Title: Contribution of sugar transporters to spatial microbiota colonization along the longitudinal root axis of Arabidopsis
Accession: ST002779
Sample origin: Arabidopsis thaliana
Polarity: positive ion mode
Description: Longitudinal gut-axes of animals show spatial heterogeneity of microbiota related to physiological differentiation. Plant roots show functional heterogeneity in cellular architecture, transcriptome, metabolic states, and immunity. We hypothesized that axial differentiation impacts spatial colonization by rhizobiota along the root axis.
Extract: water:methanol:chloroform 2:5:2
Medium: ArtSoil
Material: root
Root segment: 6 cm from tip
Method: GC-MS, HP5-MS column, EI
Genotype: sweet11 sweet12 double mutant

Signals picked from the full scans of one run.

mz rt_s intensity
214.2 747 3.9e3
295.0 748 2.1e3
591.2 748 2.5e3
592.2 748 1.6e3
326.0 749 2.1e3
271.0 749 2.5e3
382.9 750 1.7e3
193.0 750 2.5e3
189.0 750 2.0e3
267.0 750 1.5e4
207.0 750 1.2e4
341.0 750 4.5e3
399.0 750 4.3e3
250.9 750 2.2e3
473.0 750 2.0e3
339.9 750 1.8e3
327.0 750 1.3e4
385.0 750 7.0e3
245.1 750 6.4e3
133.0 750 5.3e3
325.0 750 4.5e3
191.0 750 4.5e3
339.0 750 4.3e3
205.0 750 3.9e3
489.1 750 3.7e3
265.0 750 3.0e3
248.9 750 2.6e3
231.0 750 2.6e3
145.0 750 2.5e3
577.2 750 2.5e3
457.0 750 1.8e3
217.1 753 3.2e3
307.1 758 3.7e3
217.1 758 1.1e4
275.1 758 1.9e3
205.0 758 1.7e3
221.0 759 3.3e3
245.1 759 3.2e3
146.1 759 1.9e3
327.0 759 1.7e3
